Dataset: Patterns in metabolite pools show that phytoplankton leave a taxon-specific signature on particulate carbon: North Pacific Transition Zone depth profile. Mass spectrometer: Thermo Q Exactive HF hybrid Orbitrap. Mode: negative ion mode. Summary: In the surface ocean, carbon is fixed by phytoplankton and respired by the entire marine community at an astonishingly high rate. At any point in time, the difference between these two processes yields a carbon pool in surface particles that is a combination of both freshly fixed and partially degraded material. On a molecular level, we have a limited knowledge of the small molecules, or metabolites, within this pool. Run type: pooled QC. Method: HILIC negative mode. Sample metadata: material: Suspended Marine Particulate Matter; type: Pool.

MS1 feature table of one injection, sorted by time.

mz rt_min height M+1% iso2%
192.972 18.55 2.7e5 - -
92.024 18.57 3.6e5 - -
65.013 18.57 3.5e5 - -
131.036 18.57 2.7e5 - -
124.051 18.57 2.1e5 - -
133.051 18.57 2.0e5 - -
311.399 18.57 1.4e5 - -
96.008 18.57 1.1e5 - -
100.039 18.58 9.9e4 - -
226.054 18.60 1.0e5 - -
112.985 18.61 1.1e5 - -
194.868 18.63 1.4e5 - -
310.899 18.63 1.1e5 - -
129.091 18.64 1.1e5 - -
134.960 18.64 8.1e4 - -
196.866 18.67 1.1e5 - -
61.003 18.69 3.2e5 - -
60.973 18.69 2.2e5 - -
92.024 18.72 3.5e5 - -
125.035 18.72 1.6e5 - -
129.055 18.72 1.5e5 - -
61.027 18.73 3.6e5 - -
120.056 18.75 3.7e5 - -
157.051 18.75 2.0e5 - -
175.062 18.75 1.9e5 - -
97.040 18.75 1.3e5 - -
186.078 18.75 1.3e5 - -
112.998 18.76 1.0e5 - -
65.013 18.78 3.1e5 - -
65.997 18.78 2.2e5 - -
95.024 18.78 2.1e5 - -
82.040 18.78 2.1e5 - -
108.019 18.78 2.0e5 - -
162.067 18.78 1.7e5 - -
114.019 18.78 1.5e5 - -
111.055 18.78 1.5e5 - -
152.046 18.78 1.0e5 - -
61.043 18.79 1.2e5 - -
127.896 18.79 1.1e5 - -
87.019 18.79 8.6e4 - -
116.906 18.81 1.3e5 - -
138.066 18.81 1.0e5 - -
214.833 18.84 2.4e5 - -
111.019 18.84 7.7e4 - -
104.985 18.87 1.2e5 - -
156.000 18.87 9.5e4 - -
85.028 18.87 9.4e4 - -
194.868 18.89 1.3e5 - -
255.923 18.89 1.0e5 - -
196.867 18.89 9.2e4 - -
158.008 18.93 1.3e5 - -
117.018 18.95 1.7e5 - -
72.008 18.96 1.0e5 - -
60.980 18.98 3.1e5 - -
129.055 18.98 1.3e5 - -
104.985 18.98 1.1e5 - -
60.974 18.99 1.8e5 - -
129.091 18.99 1.0e5 - -
61.003 19.01 3.2e5 - -
100.039 19.01 1.1e5 - -
82.029 19.04 3.9e5 - -
133.051 19.04 1.8e5 - -
175.062 19.04 1.8e5 - -
80.916 19.04 1.7e5 - -
125.035 19.04 1.6e5 - -
99.019 19.04 1.2e5 - -
148.051 19.05 3.9e5 - -
145.051 19.05 3.9e5 - -
136.051 19.05 3.6e5 - -
92.024 19.05 3.5e5 - -
131.035 19.05 3.0e5 - -
130.040 19.05 2.3e5 - -
108.019 19.05 2.2e5 - -
66.009 19.05 1.8e5 - -
138.066 19.05 1.6e5 - -
157.051 19.05 1.6e5 - -
97.040 19.05 1.5e5 - -
111.055 19.05 1.3e5 - -
114.019 19.05 1.3e5 - -
186.078 19.05 1.1e5 - -
226.054 19.07 1.4e5 - -
101.035 19.07 1.1e5 - -
143.070 19.07 8.2e4 - -
172.976 19.08 1.2e5 - -
177.078 19.10 1.1e5 - -
147.067 19.11 1.5e5 - -
135.982 19.11 1.1e5 - -
105.935 19.14 4.2e5 - -
311.898 19.14 1.3e5 - -
171.139 19.14 1.3e5 - -
311.399 19.14 1.2e5 - -
212.835 19.16 1.7e5 - -
196.867 19.17 8.1e4 - -
163.062 19.20 3.1e5 - -
312.398 19.23 8.1e4 - -
61.009 19.25 1.6e5 - -
97.040 19.27 1.4e5 - -
104.985 19.27 1.2e5 - -
111.019 19.27 8.2e4 - -
227.505 19.30 2.4e5 - -
61.004 19.30 2.0e5 - -
89.023 19.30 1.8e5 - -
117.040 19.30 1.4e5 - -
238.892 19.33 3.9e5 - -
193.973 19.34 1.0e5 - -
172.976 19.36 1.1e5 - -
78.918 19.37 1.4e5 - -
103.988 19.37 1.1e5 - -
189.078 19.39 1.8e5 - -
118.941 19.39 1.4e5 - -
107.043 19.40 2.0e5 - -
186.078 19.40 1.9e5 - -
144.056 19.40 1.7e5 - -
137.035 19.40 1.5e5 - -
74.024 19.40 9.7e4 - -
255.923 19.40 8.7e4 - -
312.398 19.40 8.3e4 - -
101.035 19.42 1.5e5 - -
104.985 19.42 1.3e5 - -
110.035 19.43 1.9e5 - -
125.035 19.43 1.1e5 - -
112.998 19.43 1.0e5 - -
99.019 19.45 1.6e5 - -
147.067 19.45 1.6e5 - -
117.040 19.45 1.3e5 - -
160.051 19.45 1.1e5 - -
61.027 19.46 3.7e5 - -
134.035 19.46 3.5e5 - -
118.040 19.46 3.1e5 - -
130.040 19.46 3.0e5 - -
175.062 19.46 2.6e5 - -
171.067 19.46 2.2e5 - -
149.046 19.46 1.4e5 - -
256.922 19.48 1.0e5 - -
162.067 19.49 1.3e5 - -
88.003 19.54 1.1e5 - -
65.013 19.55 4.0e5 - -
97.040 19.55 2.1e5 - -
127.896 19.55 1.1e5 - -
148.051 19.57 3.4e5 - -
90.009 19.57 1.7e5 - -
129.055 19.58 1.3e5 - -
194.868 19.58 1.2e5 - -
61.018 19.60 4.1e5 - -
60.974 19.60 2.1e5 - -
60.978 19.61 1.3e5 - -
116.906 19.61 1.1e5 - -
103.988 19.63 1.2e5 - -
134.960 19.63 9.0e4 - -
100.039 19.64 1.2e5 - -
283.265 19.66 2.0e5 - -
117.018 19.66 1.4e5 - -
72.992 19.66 1.1e5 - -
125.899 19.67 2.8e5 - -
212.835 19.67 1.3e5 - -
61.005 19.69 1.8e5 - -
227.500 19.72 1.5e5 - -
78.918 19.72 1.4e5 - -
129.091 19.72 1.4e5 - -
171.138 19.74 1.1e5 - -
82.029 19.75 3.5e5 - -
107.024 19.75 2.3e5 - -
125.035 19.75 1.7e5 - -
111.019 19.75 1.1e5 - -
103.988 19.77 1.1e5 - -
60.947 19.80 3.7e5 - -
61.008 19.80 1.3e5 - -
196.867 19.80 1.1e5 - -
60.975 19.81 1.4e5 - -
117.018 19.81 1.3e5 - -
186.078 19.83 2.0e5 - -
114.019 19.84 2.0e5 - -
162.067 19.84 1.3e5 - -
116.906 19.84 9.9e4 - -
127.896 19.87 1.2e5 - -
65.013 19.89 3.5e5 - -
82.040 19.89 2.3e5 - -
61.027 19.90 3.4e5 - -
149.046 19.92 1.7e5 - -
60.980 19.92 1.5e5 - -
178.062 19.92 9.4e4 - -
129.055 19.93 1.3e5 - -
311.897 19.93 1.2e5 - -
122.035 19.95 4.1e5 - -
157.051 19.95 2.3e5 - -
121.040 19.95 2.2e5 - -
61.009 19.95 1.7e5 - -
90.009 19.95 1.3e5 - -
202.074 19.95 1.2e5 - -
137.940 19.98 2.5e5 - -
212.835 20.01 1.3e5 - -
171.139 20.01 1.1e5 - -
65.013 20.02 2.1e5 - -
104.985 20.02 1.3e5 - -
112.998 20.02 1.1e5 - -
184.007 20.02 9.8e4 - -
312.397 20.04 1.1e5 - -
74.024 20.05 1.3e5 - -
111.019 20.05 1.1e5 - -
60.968 20.10 4.4e5 - -
